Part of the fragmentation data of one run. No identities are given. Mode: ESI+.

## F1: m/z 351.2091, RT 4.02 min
166.086 250
179.074 179
201.114 217
248.969 189
265.172 222
285.839 184
293.164 241
294.163 198
320.131 175
333.205 231
335.175 193
335.299 231
349.197 420
351.213 1000

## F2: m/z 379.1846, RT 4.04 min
107.053 506
131.075 532
153.075 662
159.084 571
159.115 688
193.123 675
205.137 519
232.915 558
242.052 597
263.118 610
321.162 558
323.233 623
360.181 571
377.196 1000

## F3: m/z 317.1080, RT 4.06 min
107.053 263
132.905 263
149.063 404
149.133 327
189.133 295
253.087 346
255.089 340
278.903 282
293.086 321
298.127 327
299.204 308
300.151 372
301.193 282
317.112 1000

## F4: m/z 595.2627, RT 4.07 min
146.067 392
155.036 385
184.073 1000
207.146 539
220.805 431
247.126 392
303.089 446
350.226 392
419.177 408
509.174 523
582.752 400
591.657 431
593.205 461
593.292 631

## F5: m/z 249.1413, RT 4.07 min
115.956 643
132.075 696
135.054 964
163.068 714
166.957 804
167.068 536
191.874 839
196.099 857
206.133 875
213.109 804
216.113 911
221.074 893
230.192 1000
247.136 554

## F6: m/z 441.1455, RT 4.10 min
136.941 212
176.852 171
183.127 225
200.125 167
233.088 249
244.078 171
247.104 167
261.107 389
271.182 167
274.081 201
285.036 195
439.223 297
439.263 222
441.151 1000

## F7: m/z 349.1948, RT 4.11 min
109.064 197
126.920 193
155.106 193
167.122 189
183.083 215
183.102 232
186.099 224
201.058 167
211.112 175
251.156 184
277.257 171
333.204 171
347.177 211
349.200 1000

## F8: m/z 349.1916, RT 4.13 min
137.065 717
153.090 830
163.113 717
207.091 906
209.110 849
221.154 1000
231.111 830
249.110 736
251.119 830
264.107 849
305.175 943
307.262 774
340.657 792
347.185 717

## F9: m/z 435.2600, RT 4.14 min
149.058 251
192.104 330
223.148 268
232.108 279
251.090 307
251.129 257
254.143 257
287.073 274
315.176 335
346.004 313
367.093 346
373.251 263
389.659 302
433.259 1000

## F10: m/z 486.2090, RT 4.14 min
126.101 708
195.100 677
243.901 708
251.043 800
258.112 693
259.117 754
267.198 769
372.287 677
391.909 693
425.263 754
441.183 816
459.181 800
462.132 693
486.212 1000

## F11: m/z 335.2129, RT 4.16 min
107.055 441
109.108 390
109.901 347
133.992 339
135.008 365
189.023 356
204.075 449
216.010 390
252.126 449
276.250 339
288.075 551
317.211 381
333.164 415
335.209 1000

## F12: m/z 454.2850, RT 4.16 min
237.107 347
253.144 375
267.169 368
297.210 327
301.189 382
344.222 333
399.105 327
413.273 313
422.263 389
424.147 347
440.134 445
451.265 570
452.270 1000
452.356 382

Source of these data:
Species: Homo sapiens
Mass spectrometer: maXis
Study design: Skin swabs from many body sites of two healthy volunteers were analysed by LC-MS/MS to map the molecular composition of the skin surface in 3D. Beauty products used by the subjects and blanks are also included.
Run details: clinical group: healthy; extract: ethanol-water (1:1); material: skin swab; method: electrospray ionization (positive), C18 reverse phase, maXis Impact
Data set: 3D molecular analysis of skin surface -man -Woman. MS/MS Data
